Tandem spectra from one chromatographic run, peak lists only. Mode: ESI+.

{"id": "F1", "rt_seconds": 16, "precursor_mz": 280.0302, "moz": [280.030,263.072,234.931,220.969,218.981,177.032,176.030,166.047,164.887,163.993,162.015,160.982,140.036,104.084,98.896,96.900,86.077,82.927], "ab": [1.000,0.021,0.018,0.809,0.017,0.022,0.049,0.150,0.030,0.043,0.124,0.023,0.031,0.345,0.019,0.053,0.068,0.022]}

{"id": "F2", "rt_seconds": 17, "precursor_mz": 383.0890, "moz": [256.803,254.803,221.044,210.033,208.878,206.878,204.044,203.039,200.846,198.849,196.849,150.965,150.004,149.008,138.895,134.995,82.939,80.942], "ab": [0.041,0.036,0.023,0.023,0.043,0.063,0.061,1.000,0.022,0.042,0.035,0.024,0.024,0.123,0.023,0.063,0.048,0.148]}

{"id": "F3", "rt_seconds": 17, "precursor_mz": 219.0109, "moz": [217.102,177.052,162.039,161.010,160.021,159.041,158.956,150.008,134.995,115.026,104.986,100.953,100.099,98.912,90.971,85.023,82.938,80.941], "ab": [0.076,0.176,1.000,0.106,0.127,0.106,0.091,0.100,0.068,0.068,0.068,0.081,0.072,0.076,0.435,0.153,0.225,0.078]}

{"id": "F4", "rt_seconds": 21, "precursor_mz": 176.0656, "moz": [176.066,160.079,159.989,159.078,159.016,158.091,133.046,130.097,127.084,118.971,118.088,118.052,116.072,113.004,112.081,86.992,84.961,80.047], "ab": [1.000,0.027,0.030,0.119,0.034,0.056,0.034,0.052,0.035,0.030,0.164,0.032,0.161,0.027,0.038,0.026,0.074,0.033]}

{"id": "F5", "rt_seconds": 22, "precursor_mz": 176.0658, "moz": [176.066,160.060,159.055,159.017,157.997,149.028,133.034,130.098,130.049,129.015,116.069,84.960], "ab": [1.000,0.049,0.044,0.031,0.046,0.028,0.035,0.078,0.026,0.043,0.126,0.057]}

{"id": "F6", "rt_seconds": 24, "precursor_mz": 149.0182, "moz": [149.018,134.940,133.028,131.972,130.048,113.059,104.991,104.053,102.093,102.052,91.045,85.083,84.961,84.078,84.043,80.948,79.054,75.030], "ab": [1.000,0.038,0.183,0.060,0.098,0.035,0.051,0.224,0.059,0.143,0.070,0.042,0.049,0.041,0.046,0.128,0.049,0.062]}

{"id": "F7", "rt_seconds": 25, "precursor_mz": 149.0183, "moz": [149.018,133.031,131.054,130.053,110.059,104.991,104.053,103.059,102.056,87.025,85.050,84.044,82.943,80.949], "ab": [1.000,0.206,0.034,0.174,0.018,0.043,0.051,0.123,0.109,0.040,0.072,0.085,0.026,0.106]}

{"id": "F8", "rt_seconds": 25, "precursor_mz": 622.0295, "moz": [622.029,540.008,491.928,475.995,455.980,442.801,292.917,291.932,289.940,271.962,267.938,227.924,226.041,225.930,203.053,176.066,164.922,149.019], "ab": [1.000,0.103,0.037,0.071,0.036,0.035,0.041,0.039,0.040,0.036,0.036,0.086,0.034,0.050,0.148,0.061,0.062,0.063]}

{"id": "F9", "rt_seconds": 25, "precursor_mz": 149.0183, "moz": [149.020,133.033,132.053,131.088,131.055,130.053,129.979,114.988,105.055,105.041,104.991,104.054,103.056,85.086,82.945,80.947,79.056], "ab": [1.000,0.128,0.031,0.050,0.114,0.095,0.024,0.057,0.037,0.057,0.027,0.092,0.112,0.034,0.035,0.082,0.043]}

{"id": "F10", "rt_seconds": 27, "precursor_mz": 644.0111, "moz": [644.014,414.107,412.027,348.902,298.887,291.981,280.936,252.990,234.979,221.019,218.997,203.051,179.030,177.053,176.065,160.032,147.112,114.889], "ab": [1.000,0.084,0.073,0.150,0.075,0.106,0.079,0.121,0.209,0.094,0.075,0.323,0.092,0.100,0.263,0.083,0.092,0.098]}

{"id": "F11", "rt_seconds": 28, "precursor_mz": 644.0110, "moz": [644.009,467.866,462.944,411.857,351.924,348.917,338.907,334.950,270.935,254.828,234.979,210.052,203.055,192.047,177.069,176.066,164.925,149.017], "ab": [1.000,0.071,0.063,0.079,0.068,0.107,0.065,0.077,0.107,0.093,0.095,0.153,0.107,0.091,0.131,0.345,0.079,0.106]}

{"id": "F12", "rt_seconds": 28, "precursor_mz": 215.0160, "moz": [215.017,193.004,175.110,154.084,154.068,154.042,149.019,146.994,133.102,133.060,131.955,127.035,110.010,96.922,94.086,86.095], "ab": [1.000,0.072,0.137,0.099,0.114,0.255,0.084,0.103,0.076,0.152,0.141,0.091,0.118,0.141,0.133,0.118]}

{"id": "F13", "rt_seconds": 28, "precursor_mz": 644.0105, "moz": [644.009,449.908,446.984,426.044,359.989,338.111,316.044,256.966,234.984,227.053,226.044,220.941,203.055,191.037,176.064,164.916,154.083,96.924], "ab": [1.000,0.061,0.084,0.067,0.064,0.120,0.072,0.065,0.061,0.091,0.118,0.064,0.304,0.136,0.127,0.069,0.075,0.084]}

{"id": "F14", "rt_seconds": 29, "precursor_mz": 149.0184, "moz": [149.018,145.072,132.051,131.050,130.970,130.047,124.991,113.059,104.989,104.052,103.060,102.053,89.034,84.959,84.045], "ab": [1.000,0.037,0.045,0.182,0.015,0.055,0.026,0.029,0.028,0.090,0.038,0.079,0.027,0.039,0.031]}

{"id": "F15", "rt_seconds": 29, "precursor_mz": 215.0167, "moz": [215.017,204.019,191.952,156.043,154.083,149.943,149.022,133.929,132.103,129.098,128.022,86.096,82.945,80.942], "ab": [1.000,0.071,0.104,0.140,0.370,0.107,0.094,0.110,0.344,0.058,0.123,0.159,0.104,0.146]}

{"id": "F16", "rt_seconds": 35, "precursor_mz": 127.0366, "moz": [127.037,118.912,110.020,105.039,102.950,84.961], "ab": [1.000,0.073,0.109,0.065,0.094,0.111]}

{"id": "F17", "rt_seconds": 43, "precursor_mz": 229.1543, "moz": [229.152,225.024,205.987,188.965,186.006,181.949,168.998,159.975,144.956,128.951,128.107,128.068,128.008,127.033,114.067,102.970,97.970,84.960], "ab": [1.000,0.116,0.077,0.085,0.080,0.077,0.063,0.104,0.087,0.070,0.075,0.080,0.094,0.162,0.075,0.065,0.077,0.119]}

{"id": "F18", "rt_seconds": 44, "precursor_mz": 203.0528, "moz": [203.053,188.070,179.003,178.982,163.031,163.006,159.970,156.141,154.966,146.063,144.079,142.981,141.961,136.956,118.942,117.056,113.966,84.958], "ab": [1.000,0.784,0.112,0.138,0.102,0.145,0.298,0.108,0.134,0.339,0.108,0.145,0.179,0.194,0.531,0.140,0.184,0.106]}

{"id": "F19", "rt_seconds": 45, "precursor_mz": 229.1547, "moz": [229.156,219.033,196.990,187.080,186.960,185.093,185.035,145.001,143.997,143.087,142.086,141.958,124.005,113.964,102.951,100.075,86.096,84.958], "ab": [1.000,0.090,0.080,0.102,0.112,0.060,0.078,0.060,0.088,0.083,0.188,0.102,0.068,0.130,0.062,0.078,0.093,0.155]}

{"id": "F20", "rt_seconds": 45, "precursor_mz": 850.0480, "moz": [850.055,808.003,688.111,666.940,643.996,509.043,447.954,418.817,390.117,352.075,350.963,322.002,299.934,294.850,248.913,245.944,236.972,203.056], "ab": [0.277,1.000,0.101,0.101,0.128,0.122,0.122,0.152,0.116,0.128,0.107,0.101,0.152,0.104,0.128,0.113,0.116,0.214]}

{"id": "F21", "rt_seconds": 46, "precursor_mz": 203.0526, "moz": [203.054,188.071,181.039,170.057,169.084,159.967,146.059,145.964,144.085,143.075,141.959,136.951,131.973,118.943,118.063,99.950,90.947,84.961], "ab": [0.587,1.000,0.091,0.210,0.115,0.112,0.343,0.069,0.162,0.063,0.181,0.126,0.125,0.119,0.125,0.089,0.059,0.298]}

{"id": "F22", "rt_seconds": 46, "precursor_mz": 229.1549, "moz": [229.156,223.049,204.943,193.100,183.145,181.043,174.966,162.972,146.961,142.046,125.084,125.060,115.046,114.964,111.982,111.080,111.042,84.957], "ab": [1.000,0.103,0.082,0.069,0.069,0.092,0.071,0.071,0.067,0.065,0.086,0.067,0.082,0.065,0.062,0.071,0.077,0.071]}

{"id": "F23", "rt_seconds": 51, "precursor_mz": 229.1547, "moz": [229.156,212.109,197.034,186.968,171.035,168.062,163.941,158.964,144.990,144.962,143.002,142.086,141.966,127.041,125.099,115.045,110.069,97.971], "ab": [1.000,0.066,0.064,0.084,0.077,0.068,0.089,0.130,0.089,0.084,0.066,0.100,0.084,0.100,0.075,0.102,0.082,0.093]}

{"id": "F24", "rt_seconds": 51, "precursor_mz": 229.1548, "moz": [229.157,219.016,204.964,185.133,185.105,181.953,177.986,173.078,169.036,159.971,146.960,144.958,142.089,126.989,125.984,116.987,113.959,107.086], "ab": [1.000,0.097,0.122,0.103,0.159,0.103,0.089,0.068,0.095,0.130,0.076,0.132,0.157,0.068,0.084,0.086,0.092,0.095]}

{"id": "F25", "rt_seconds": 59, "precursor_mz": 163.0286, "moz": [163.028,149.058,145.040,143.999,143.958,136.952,133.032,123.047,120.978,120.081,117.980,112.008,109.066,105.932,88.949,85.963,85.102,84.958], "ab": [0.167,0.084,0.053,0.060,0.064,0.068,0.062,0.043,0.053,1.000,0.068,0.095,0.043,0.088,0.062,0.047,0.078,0.169]}

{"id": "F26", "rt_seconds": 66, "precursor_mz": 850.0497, "moz": [850.060,808.988,807.995,707.017,675.998,653.232,529.948,474.063,469.887,391.013,380.928,349.964,331.210,318.921,317.939,291.065,210.053,135.009], "ab": [0.451,0.178,1.000,0.144,0.178,0.220,0.189,0.136,0.133,0.125,0.148,0.148,0.140,0.151,0.133,0.205,0.159,0.155]}

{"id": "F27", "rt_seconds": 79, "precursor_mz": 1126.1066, "moz": [943.986,922.029,873.809,839.730,706.024,699.395,688.629,553.889,514.985,345.059,229.916,206.104,205.096,204.064,203.053,201.039,188.070,146.059], "ab": [0.124,0.329,0.052,0.053,0.052,0.073,0.048,0.053,0.064,0.050,0.047,0.256,1.000,0.086,0.067,0.059,0.724,0.235]}

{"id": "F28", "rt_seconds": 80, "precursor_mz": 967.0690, "moz": [923.012,922.013,921.686,877.983,872.056,825.748,790.013,596.035,543.965,485.038,411.903,320.919,295.113,258.943,255.865,250.906,247.933,104.094], "ab": [0.186,1.000,0.145,0.123,0.156,0.167,0.141,0.145,0.130,0.123,0.145,0.145,0.182,0.134,0.149,0.141,0.134,0.138]}

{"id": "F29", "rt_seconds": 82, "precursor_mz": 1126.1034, "moz": [974.481,943.996,925.898,923.013,922.013,894.554,749.106,564.083,501.064,206.103,205.099,205.052,203.051,188.071,185.950,147.065,146.057,145.086], "ab": [0.046,0.112,0.046,0.046,0.241,0.034,0.042,0.037,0.041,0.108,1.000,0.044,0.062,0.655,0.040,0.043,0.069,0.040]}

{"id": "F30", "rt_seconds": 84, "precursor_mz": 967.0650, "moz": [924.020,923.032,922.025,822.826,805.547,759.829,755.951,724.944,717.494,708.403,523.813,466.509,320.915,236.904,212.926,211.935,175.031,80.948], "ab": [0.104,0.216,1.000,0.102,0.086,0.115,0.083,0.081,0.099,0.104,0.096,0.091,0.078,0.086,0.094,0.083,0.083,0.109]}

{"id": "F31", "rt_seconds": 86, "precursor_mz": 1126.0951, "moz": [944.014,924.003,923.023,922.001,916.253,789.983,662.276,526.937,429.058,301.918,248.910,206.088,205.098,203.048,189.077,188.069,155.979,146.061], "ab": [0.136,0.054,0.093,0.273,0.054,0.063,0.071,0.054,0.054,0.055,0.055,0.098,1.000,0.183,0.077,0.651,0.052,0.222]}

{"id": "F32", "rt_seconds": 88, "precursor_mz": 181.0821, "moz": [159.969,148.048,142.041,141.959,141.071,139.967,138.071,131.971,130.966,123.042,113.964,112.967,103.041,99.078,97.968,89.013,84.961,83.050], "ab": [0.975,0.088,0.103,1.000,0.116,0.166,0.106,0.138,0.088,0.286,0.518,0.085,0.090,0.085,0.477,0.106,0.206,0.103]}

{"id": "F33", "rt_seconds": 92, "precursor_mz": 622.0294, "moz": [622.027,558.013,540.005,393.966,351.954,311.942,309.950,290.926,289.941,288.935,287.946,269.929,246.926,245.942,243.938,227.921,210.916,206.973], "ab": [1.000,0.070,0.138,0.045,0.063,0.030,0.032,0.051,0.046,0.037,0.037,0.031,0.040,0.035,0.033,0.031,0.032,0.033]}

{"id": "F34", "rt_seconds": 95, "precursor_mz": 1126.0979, "moz": [943.978,923.009,922.925,922.009,595.824,485.121,420.911,339.937,301.914,234.956,206.096,205.097,203.053,189.072,188.071,146.057,145.084,144.081], "ab": [0.028,0.036,0.031,0.188,0.029,0.027,0.029,0.030,0.026,0.033,0.094,1.000,0.072,0.151,0.609,0.044,0.026,0.040]}

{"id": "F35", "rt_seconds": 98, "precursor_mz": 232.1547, "moz": [232.156,220.119,215.123,177.042,173.077,171.973,162.993,161.054,149.944,148.987,144.001,141.052,128.946,125.028,113.964,102.972,85.028,84.959], "ab": [1.000,0.185,0.151,0.155,0.551,0.147,0.132,0.143,0.155,0.132,0.294,0.170,0.143,0.132,0.151,0.238,0.472,0.664]}

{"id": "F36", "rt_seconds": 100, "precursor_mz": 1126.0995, "moz": [950.060,945.020,923.007,922.010,789.987,734.541,697.047,291.198,247.925,237.978,206.097,205.097,203.053,189.075,188.070,170.061,159.092,146.061], "ab": [0.029,0.029,0.041,0.436,0.067,0.029,0.031,0.028,0.044,0.029,0.117,1.000,0.035,0.075,0.820,0.028,0.052,0.117]}

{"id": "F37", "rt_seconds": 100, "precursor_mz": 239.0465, "moz": [223.099,209.082,196.916,174.987,159.023,156.087,151.076,145.101,140.065,85.103,85.064], "ab": [0.265,0.735,1.000,0.755,0.939,0.877,0.469,0.551,0.633,0.857,0.755]}

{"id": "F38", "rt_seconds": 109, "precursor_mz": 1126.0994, "moz": [965.836,923.027,922.008,677.972,644.910,347.982,249.061,207.103,206.098,205.097,203.053,189.074,188.071,188.033,157.078,146.060,132.083,88.869], "ab": [0.025,0.069,0.295,0.055,0.030,0.026,0.043,0.037,0.101,1.000,0.048,0.100,0.837,0.028,0.024,0.140,0.060,0.024]}

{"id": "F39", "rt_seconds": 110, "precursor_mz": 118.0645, "moz": [118.065,113.965,103.056,100.935,91.056,89.038,82.018], "ab": [1.000,0.029,0.042,0.026,0.059,0.028,0.034]}

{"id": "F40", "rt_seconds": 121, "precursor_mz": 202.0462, "moz": [188.070,184.072,178.113,170.059,160.076,159.972,159.094,146.060,144.080,143.072,142.062,141.958,139.074,132.080,118.942,118.066,117.058,93.131], "ab": [0.512,0.105,0.145,0.146,0.112,0.170,0.121,1.000,0.210,0.208,0.116,0.101,0.085,0.246,0.127,0.177,0.099,0.085]}

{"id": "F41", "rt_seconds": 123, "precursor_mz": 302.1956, "moz": [302.199,300.299,280.070,251.044,215.970,209.026,189.126,174.033,168.866,164.897,160.910,149.009,147.997,132.996,123.118,123.087,103.095,102.091], "ab": [1.000,0.070,0.040,0.062,0.062,0.049,0.048,0.045,0.042,0.048,0.048,0.040,0.049,0.057,0.157,0.055,0.057,0.555]}

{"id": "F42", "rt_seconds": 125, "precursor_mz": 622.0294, "moz": [622.031,540.014,482.223,477.983,394.966,351.954,329.968,311.944,291.940,290.925,269.942,254.923,248.915,247.932,245.933,229.920,227.924,184.968], "ab": [1.000,0.102,0.026,0.042,0.030,0.033,0.030,0.031,0.026,0.026,0.047,0.027,0.043,0.037,0.064,0.027,0.031,0.031]}

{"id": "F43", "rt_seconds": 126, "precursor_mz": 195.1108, "moz": [195.110,179.039,169.015,167.042,166.989,158.928,149.075,148.109,138.065,135.043,134.961,125.063,113.947,111.082,105.027,105.000,98.062,97.991], "ab": [1.000,0.082,0.109,0.097,0.079,0.064,0.133,0.094,0.139,0.091,0.100,0.115,0.179,0.164,0.221,0.118,0.097,0.091]}

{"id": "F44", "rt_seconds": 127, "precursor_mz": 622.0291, "moz": [622.031,558.025,540.009,477.986,475.996,455.989,393.976,373.964,331.947,285.950,269.943,254.924,250.913,247.931,246.919,245.937,244.922,229.921], "ab": [1.000,0.050,0.135,0.028,0.025,0.024,0.023,0.024,0.045,0.027,0.038,0.032,0.029,0.023,0.036,0.028,0.025,0.028]}

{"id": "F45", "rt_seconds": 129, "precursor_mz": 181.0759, "moz": [181.077,162.054,159.970,141.957,140.035,136.036,134.939,131.972,125.051,124.051,120.082,113.963,107.936,106.962,106.944,105.033,97.969,85.027], "ab": [0.498,0.090,0.213,0.193,0.055,0.054,0.047,0.091,0.051,0.092,0.053,0.074,0.060,0.054,0.050,1.000,0.060,0.047]}

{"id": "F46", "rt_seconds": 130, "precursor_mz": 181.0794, "moz": [181.081,179.047,177.977,159.970,157.973,141.961,139.966,136.078,134.060,124.050,123.043,113.970,106.036,105.033,98.095,97.969,95.046,77.037], "ab": [0.288,0.071,0.118,0.261,0.056,0.219,0.069,0.062,0.056,0.074,0.231,0.069,0.086,1.000,0.056,0.298,0.071,0.159]}

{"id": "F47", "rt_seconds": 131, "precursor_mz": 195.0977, "moz": [195.094,178.057,176.138,175.958,170.051,168.996,154.071,153.053,144.958,138.064,130.961,121.070,120.043,113.964,107.053,97.063,84.082,81.058], "ab": [1.000,0.131,0.153,0.166,0.166,0.214,0.179,0.162,0.262,0.170,0.175,0.201,0.205,0.297,0.162,0.227,0.127,0.197]}

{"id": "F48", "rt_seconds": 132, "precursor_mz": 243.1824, "moz": [243.182,215.147,209.025,202.108,193.138,185.079,183.089,160.951,145.052,144.996,141.963,132.102,124.122,102.093,101.073,85.064,85.028,81.069], "ab": [1.000,0.189,0.176,0.208,0.503,0.184,0.090,0.088,0.082,0.092,0.113,0.076,0.120,0.195,0.080,0.222,0.547,0.092]}

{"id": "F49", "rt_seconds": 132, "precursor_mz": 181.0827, "moz": [181.086,159.969,156.045,141.958,134.061,131.970,123.044,121.060,119.048,114.971,113.986,113.963,106.034,105.033,99.004,97.970,91.053,86.930], "ab": [0.475,0.198,0.070,0.347,0.064,0.064,0.136,0.064,0.088,0.076,0.076,0.090,0.064,1.000,0.098,0.411,0.128,0.070]}

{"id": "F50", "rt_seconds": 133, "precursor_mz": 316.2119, "moz": [316.215,292.078,266.967,257.233,257.116,231.028,223.054,211.089,210.088,202.111,200.106,194.086,132.078,129.085,123.122,115.039,102.092,97.067], "ab": [1.000,0.071,0.069,0.122,0.065,0.086,0.077,0.069,0.083,0.065,0.067,0.077,0.067,0.069,0.102,0.075,0.656,0.083]}

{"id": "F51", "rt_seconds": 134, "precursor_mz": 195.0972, "moz": [195.095,184.018,181.014,180.932,180.070,169.017,151.060,138.063,135.040,117.074,116.052,108.991,89.048,86.951], "ab": [1.000,0.076,0.126,0.111,0.082,0.047,0.144,0.067,0.182,0.126,0.152,0.111,0.111,0.079]}

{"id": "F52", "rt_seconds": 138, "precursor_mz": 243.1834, "moz": [243.183,226.118,219.999,203.990,190.014,184.991,173.125,143.033,133.099,130.963,128.945,125.979,123.118,115.960,113.962,102.092,85.027,84.076], "ab": [1.000,0.095,0.082,0.095,0.099,0.117,0.172,0.106,0.093,0.093,0.082,0.084,0.128,0.117,0.079,0.541,0.395,0.095]}

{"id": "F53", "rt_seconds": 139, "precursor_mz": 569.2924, "moz": [569.292,474.063,456.087,449.716,440.213,423.205,413.217,311.930,311.169,241.119,240.130,194.967,177.914,130.104,130.083,129.101,111.096,84.083], "ab": [1.000,0.075,0.067,0.064,0.160,0.072,0.113,0.064,0.070,0.177,0.068,0.075,0.075,0.079,0.091,0.411,0.062,0.064]}

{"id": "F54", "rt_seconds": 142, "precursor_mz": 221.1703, "moz": [221.171,204.000,199.000,198.118,180.064,178.986,178.944,167.113,157.967,145.034,140.148,137.073,136.131,123.117,123.100,121.012,102.091,100.993], "ab": [1.000,0.072,0.087,0.085,0.062,0.077,0.060,0.057,0.083,0.057,0.109,0.070,0.121,0.062,0.100,0.106,0.130,0.079]}

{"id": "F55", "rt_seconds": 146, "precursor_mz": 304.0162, "moz": [302.209,287.113,286.157,281.006,242.047,228.906,215.965,188.079,177.062,173.099,171.014,167.022,165.022,162.865,148.079,132.007,101.060,84.080], "ab": [1.000,0.644,0.695,0.661,0.831,0.695,0.559,0.695,0.627,0.695,0.559,0.898,0.695,0.644,0.559,0.593,0.729,0.576]}

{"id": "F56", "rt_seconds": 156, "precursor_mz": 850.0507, "moz": [808.996,808.000,807.663,789.986,726.327,664.978,642.028,630.997,618.991,562.229,485.130,442.994,438.028,412.433,299.927,236.958,233.995,232.988], "ab": [0.259,1.000,0.174,0.148,0.156,0.233,0.156,0.141,0.167,0.170,0.156,0.237,0.182,0.137,0.148,0.144,0.259,0.922]}

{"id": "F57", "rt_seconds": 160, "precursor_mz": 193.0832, "moz": [168.981,153.090,150.089,150.012,135.043,130.980,123.038,117.090,99.003], "ab": [0.762,0.437,0.237,0.187,1.000,0.337,0.400,0.550,0.412]}

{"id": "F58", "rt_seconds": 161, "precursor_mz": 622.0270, "moz": [622.029,592.822,540.008,415.975,413.974,392.214,391.963,373.955,349.966,289.939,287.947,248.910,245.938,232.987,229.921,227.926,212.910,186.961], "ab": [1.000,0.028,0.127,0.037,0.028,0.052,0.036,0.028,0.027,0.044,0.031,0.035,0.035,0.037,0.044,0.048,0.031,0.036]}

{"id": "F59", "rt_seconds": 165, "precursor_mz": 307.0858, "moz": [307.088,264.049,245.144,241.107,241.000,231.110,219.987,216.998,204.040,199.099,187.030,186.030,184.004,174.989,148.049,125.093,124.087,102.020], "ab": [1.000,0.074,0.052,0.280,0.095,0.054,0.054,0.069,0.260,0.064,0.070,0.134,0.255,0.050,0.124,0.054,0.090,0.070]}

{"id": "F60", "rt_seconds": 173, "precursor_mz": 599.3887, "moz": [599.393,558.572,520.065,464.224,461.428,454.133,385.260,384.832,365.986,302.196,241.866,216.122,202.100,166.154,123.114,115.034,102.091,86.093], "ab": [1.000,0.083,0.056,0.061,0.056,0.075,0.059,0.056,0.073,0.109,0.061,0.124,0.069,0.055,0.055,0.055,0.206,0.068]}

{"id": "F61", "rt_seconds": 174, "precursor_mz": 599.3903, "moz": [599.390,512.951,416.229,386.266,385.271,339.922,298.200,221.865,216.120,214.890,213.127,202.101,162.080,159.063,141.103,136.077,102.090,84.080], "ab": [1.000,0.050,0.050,0.074,0.136,0.052,0.127,0.064,0.240,0.056,0.051,0.062,0.070,0.078,0.055,0.065,0.174,0.090]}

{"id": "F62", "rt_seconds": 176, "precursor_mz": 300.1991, "moz": [300.199,297.928,241.043,217.129,216.122,202.109,193.137,159.064,156.061,145.049,133.097,128.110,126.050,123.117,102.090,102.063,85.064,81.072], "ab": [1.000,0.034,0.033,0.047,0.133,0.276,0.695,0.156,0.031,0.134,0.031,0.032,0.066,0.191,0.193,0.037,0.042,0.086]}

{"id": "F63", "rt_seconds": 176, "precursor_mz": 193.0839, "moz": [193.085,177.040,164.976,160.071,151.954,150.935,150.092,149.994,148.033,144.041,138.064,135.042,131.998,128.985,118.977,118.939,113.095,100.932], "ab": [1.000,0.136,0.174,0.203,0.186,0.220,0.136,0.140,0.140,0.169,0.267,0.360,0.191,0.225,0.127,0.153,0.161,0.140]}

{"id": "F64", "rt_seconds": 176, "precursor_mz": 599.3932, "moz": [599.392,597.035,596.524,479.869,453.157,427.014,398.061,345.382,321.250,312.943,298.208,249.114,243.072,176.088,165.080,159.068,145.054,84.082], "ab": [1.000,0.176,0.180,0.221,0.167,0.189,0.198,0.207,0.171,0.203,0.189,0.203,0.149,0.176,0.167,0.162,0.149,0.185]}

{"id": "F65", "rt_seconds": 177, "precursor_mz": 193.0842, "moz": [193.084,178.011,175.114,172.029,168.948,159.994,159.973,154.031,138.066,133.092,122.020,116.966,107.959,107.928,99.000], "ab": [1.000,0.097,0.194,0.149,0.240,0.183,0.171,0.240,0.371,0.240,0.189,0.160,0.137,0.200,0.252]}

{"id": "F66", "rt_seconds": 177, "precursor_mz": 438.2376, "moz": [438.237,436.184,406.138,394.242,376.746,307.157,297.029,263.151,254.886,250.141,243.185,236.152,235.154,233.030,215.086,210.960,155.041,126.052], "ab": [0.252,0.263,0.192,1.000,0.177,0.374,0.227,0.217,0.172,0.197,0.187,0.172,0.288,0.182,0.182,0.182,0.192,0.182]}

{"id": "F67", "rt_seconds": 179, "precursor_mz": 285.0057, "moz": [285.008,283.009,268.982,267.980,266.984,265.981,225.968,224.975,223.971,222.978,209.978,190.130,187.058,158.081,145.052,143.073,130.065,117.057], "ab": [0.093,0.041,0.178,1.000,0.075,0.212,0.341,0.107,0.149,0.057,0.056,0.040,0.052,0.049,0.069,0.113,0.042,0.155]}

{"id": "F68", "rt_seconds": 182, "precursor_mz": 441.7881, "moz": [441.787,379.966,353.119,340.864,314.953,299.136,283.112,262.098,231.965,229.109,228.994,216.121,202.106,179.090,159.064,110.075,102.089,86.097], "ab": [1.000,0.101,0.137,0.101,0.114,0.419,0.127,0.109,0.145,0.103,0.127,0.269,0.240,0.147,0.238,0.155,0.132,0.142]}

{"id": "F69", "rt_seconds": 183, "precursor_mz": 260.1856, "moz": [260.187,234.991,231.095,226.011,221.130,219.103,203.004,202.118,201.113,199.146,181.156,175.016,174.035,145.047,86.098,86.034,85.029,84.959], "ab": [1.000,0.025,0.026,0.032,0.026,0.032,0.024,0.032,0.131,0.043,0.027,0.026,0.033,0.023,0.027,0.025,0.523,0.026]}

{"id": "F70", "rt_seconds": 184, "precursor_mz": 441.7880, "moz": [441.787,359.231,328.964,318.092,302.028,299.142,271.146,263.025,226.041,225.103,216.121,211.061,202.110,198.105,159.006,123.116,103.039,102.093], "ab": [0.874,0.198,0.182,0.209,0.170,1.000,0.257,0.202,0.162,0.514,0.415,0.166,0.229,0.170,0.194,0.340,0.190,0.213]}

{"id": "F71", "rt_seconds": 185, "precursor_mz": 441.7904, "moz": [441.789,439.059,374.441,365.014,330.163,299.139,295.109,266.998,254.111,251.103,240.099,230.991,226.114,216.122,205.126,187.144,168.063,110.069], "ab": [1.000,0.181,0.190,0.171,0.185,0.468,0.181,0.250,0.310,0.278,0.167,0.167,0.167,0.185,0.171,0.190,0.213,0.190]}

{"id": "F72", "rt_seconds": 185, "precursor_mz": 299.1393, "moz": [299.141,284.111,278.063,266.069,254.969,226.110,225.099,212.092,199.094,190.046,179.074,160.920,153.092,136.065,135.065,134.059,123.080,121.061], "ab": [1.000,0.145,0.158,0.154,0.180,0.254,0.316,0.149,0.175,0.167,0.180,0.158,0.158,0.175,0.162,0.197,0.145,0.184]}

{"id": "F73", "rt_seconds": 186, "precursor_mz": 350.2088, "moz": [296.943,250.156,245.141,243.148,242.922,232.050,231.130,229.075,202.107,193.140,166.985,145.048,143.097,140.028,123.115,102.095,84.080,81.054], "ab": [0.161,1.000,0.190,0.384,0.128,0.161,0.128,0.128,0.397,0.134,0.154,0.292,0.279,0.138,0.295,0.262,0.141,0.131]}

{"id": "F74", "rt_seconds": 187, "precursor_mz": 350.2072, "moz": [350.210,291.196,264.978,263.162,256.157,250.154,245.145,243.147,219.140,216.130,216.035,213.005,202.107,181.085,159.062,143.094,123.113,81.071], "ab": [0.898,0.107,0.110,0.127,0.143,1.000,0.132,0.394,0.127,0.499,0.157,0.121,0.303,0.107,0.143,0.124,0.259,0.179]}

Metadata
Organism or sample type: Homo sapiens
Mass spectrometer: maXis 4G
Preparation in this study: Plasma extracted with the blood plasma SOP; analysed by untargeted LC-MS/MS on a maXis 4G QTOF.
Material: blood plasma
Clinical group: healthy
Dataset: Nobel twin study blood plasma
Tags: blood, serum, twins, NAFLD, Cirrhosis
Repository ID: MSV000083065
